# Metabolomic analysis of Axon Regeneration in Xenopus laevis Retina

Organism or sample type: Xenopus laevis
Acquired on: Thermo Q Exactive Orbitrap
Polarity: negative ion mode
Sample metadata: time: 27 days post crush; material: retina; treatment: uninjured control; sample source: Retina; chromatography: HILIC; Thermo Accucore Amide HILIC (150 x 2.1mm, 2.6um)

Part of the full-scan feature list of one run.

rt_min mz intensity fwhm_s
1.04 161.8490 5.7e3 14
1.04 162.8345 5.3e3 7
1.04 188.9325 4.9e3 6
1.04 162.8417 4.3e3 13
1.04 238.8580 4.2e3 12
1.04 185.8447 4.0e3 13
1.04 126.9039 3.8e3 12
1.04 117.0182 3.5e3 14
1.04 199.7992 2.9e3 9
1.04 789.3754 2.2e3 5
1.04 156.9956 2.1e3 10
1.04 87.7105 2.0e3 32
1.04 127.8689 2.0e3 16
1.04 178.9035 1.9e3 19
1.04 112.9961 1.8e3 7
1.04 461.1939 1.7e3 6
1.04 113.9887 1.5e3 8
1.04 174.9553 1.5e3 15
1.04 333.9381 1.4e3 9
1.04 150.0023 1.3e3 12
1.06 195.8054 6.0e3 7
1.06 490.0718 2.9e3 16
1.06 253.8268 2.8e3 22
1.06 116.9274 2.5e3 16
1.09 180.8989 2.9e4 6
1.09 107.9926 1.5e4 13
1.09 102.9556 1.2e4 9
1.09 197.8023 9.0e3 3
1.09 87.0022 3.6e3 4
1.09 179.8410 3.5e3 7
1.09 265.8509 3.3e3 9
1.09 488.0747 3.2e3 17
1.09 206.7888 3.1e3 20
1.09 240.8551 3.0e3 20
1.09 204.7910 2.9e3 14
1.09 195.8161 2.9e3 14
1.09 297.1530 2.4e3 14
1.09 173.8674 1.6e3 15
1.11 197.8133 4.1e3 9
1.11 171.8311 2.7e3 5
1.11 261.8132 1.5e3 10
1.15 112.1208 1.2e3 28
1.16 186.0013 3.0e4 4
1.16 196.8108 2.5e4 26
1.16 157.8715 2.2e4 5
1.16 191.8544 1.6e4 4
1.16 128.9585 1.6e4 4
1.16 226.9781 1.5e4 4
1.16 224.8031 1.5e4 5
1.16 189.9309 1.5e4 4
1.16 259.8162 1.3e4 4
1.16 146.9376 1.1e4 4
1.16 235.9258 9.9e3 4
1.16 126.8799 9.6e3 4
1.16 114.9886 9.4e3 23
1.16 183.8476 7.9e3 4
1.16 159.8442 7.0e3 4
1.16 136.9087 6.9e3 4
1.16 128.8769 5.7e3 4
1.16 256.0494 5.5e3 5
1.16 264.9344 5.0e3 4
1.16 161.8489 4.9e3 4
1.16 174.8641 4.8e3 4
1.16 141.8670 4.7e3 4
1.16 211.8303 3.8e3 18
1.16 199.7994 3.8e3 12
1.16 245.9472 3.2e3 13
1.16 256.8219 2.9e3 23
1.16 228.7984 2.7e3 14
1.16 332.0908 2.5e3 9
1.16 100.9038 2.1e3 14
1.16 87.7154 1.3e3 10
1.18 241.8987 1.5e4 4
1.18 164.0039 1.0e4 19
1.18 212.8839 2.0e3 7
1.20 87.7114 2.3e3 34
1.22 789.4090 2.3e3 25
1.25 68.9944 2.7e4 6
1.25 102.9555 6.9e3 4
1.25 171.8312 3.0e3 12
1.25 112.9963 2.1e3 18
1.25 112.9728 2.0e3 9
1.25 128.9318 1.7e3 17
1.25 245.7522 1.4e3 34
1.25 250.8841 1.3e3 8
1.29 107.9926 3.3e4 4
1.29 185.8649 1.5e4 5
1.29 82.9528 1.4e4 13
1.29 144.9908 1.0e4 15
1.29 91.0040 4.9e3 5
1.29 118.0134 3.2e3 5
1.29 173.0841 2.7e3 7
1.29 309.9584 1.7e3 9
1.29 169.8344 1.4e3 18
1.30 224.8265 3.2e4 4
1.30 137.0081 3.2e4 4
1.30 157.8714 3.2e4 4
1.30 186.0013 3.1e4 7
1.30 248.9604 2.9e4 4
1.30 68.9944 2.9e4 15
1.30 180.8989 2.1e4 5
1.30 138.8591 2.1e4 6
1.30 129.9747 2.0e4 3
1.30 421.2268 2.0e4 4
1.30 128.9585 1.9e4 4
1.30 316.9479 1.5e4 4
1.30 189.9309 1.3e4 4
1.30 188.8608 1.2e4 3
1.30 146.9376 1.1e4 4
1.30 161.8748 1.1e4 5
1.30 197.8891 9.8e3 4
1.30 159.8685 9.8e3 9
1.30 235.9259 9.4e3 5
1.30 197.9626 7.6e3 5
1.30 115.0025 7.2e3 12
1.30 197.8027 6.9e3 8
1.30 264.9345 6.9e3 6
1.30 384.9355 6.8e3 6
1.30 110.9745 6.8e3 8
1.30 182.8960 6.4e3 7
1.30 176.8166 5.2e3 8
1.30 196.9464 4.5e3 7
1.30 332.9220 4.1e3 10
1.30 170.9434 4.1e3 4
1.30 238.8580 4.0e3 7
1.30 520.9103 2.9e3 8
1.30 152.9245 2.9e3 9
1.30 145.9487 2.6e3 12
1.30 182.8993 1.3e3 5
1.30 332.1230 1.3e3 9
1.32 186.8969 1.0e4 5
1.32 122.8929 4.5e3 6
1.32 186.8634 4.2e3 6
1.32 196.8924 3.5e3 7
1.32 199.7993 3.0e3 8
1.32 255.7704 2.4e3 6
1.37 157.8714 2.1e4 6
1.39 158.8696 1.8e3 6
1.39 87.7156 1.3e3 9
1.41 87.7149 2.8e3 9
1.41 789.4253 2.3e3 12
1.43 137.0081 2.9e4 4
1.43 159.8685 9.0e3 6
1.43 195.8157 5.2e3 19
1.43 195.8042 3.2e3 19
1.43 789.3962 2.7e3 23
1.43 213.9159 2.6e3 7
1.43 154.9227 1.4e3 7
1.46 196.8522 1.7e3 20
1.48 129.9747 3.1e4 7
1.48 212.8841 2.8e4 13
1.48 112.9824 9.2e3 14
1.48 195.9054 4.3e3 15
1.48 178.8332 2.3e3 24
1.48 100.9032 1.5e3 8
1.50 159.8859 5.7e3 6
1.50 292.8964 3.1e3 21
1.51 185.8650 3.3e4 9
1.51 245.8947 2.6e4 14
1.51 226.8236 2.6e4 18
1.51 180.8989 1.8e4 8
1.51 240.9018 1.6e4 9
1.51 213.8827 1.4e4 14
1.51 239.9034 1.3e4 15
1.51 197.8025 1.3e4 8
1.51 249.8487 1.0e4 18
1.51 277.1306 6.7e3 8
1.51 220.8342 6.2e3 16
1.51 232.8583 5.1e3 5
1.51 199.7995 5.0e3 18
1.51 199.8092 4.5e3 7
1.51 180.8779 3.9e3 16
1.51 228.8207 3.8e3 6
1.51 170.8832 3.4e3 5
1.51 234.8554 2.7e3 19
1.51 242.8959 2.5e3 16
1.51 223.8300 2.4e3 10
1.51 441.6813 2.4e3 17
1.51 443.6785 2.4e3 19
1.51 216.8796 2.0e3 6
1.51 288.0875 2.0e3 16
1.51 203.8553 1.7e3 16
1.51 87.7112 1.7e3 20
1.51 156.8765 1.6e3 21
1.51 993.3139 1.4e3 5
1.53 225.8271 2.0e3 21
1.53 209.0037 1.4e3 22
1.55 195.8172 3.1e3 10
1.55 223.9116 2.3e3 19
1.58 82.9706 3.0e4 13
1.58 197.8121 8.7e3 9
1.58 384.9355 6.4e3 18
1.58 124.9829 5.8e3 15
1.58 105.9592 4.8e3 9
1.58 265.9507 2.4e3 24
1.58 161.8836 2.2e3 20
1.58 306.9193 2.2e3 7
1.58 400.9093 2.0e3 18
1.58 126.9040 1.8e3 12
1.60 248.9604 2.6e4 8
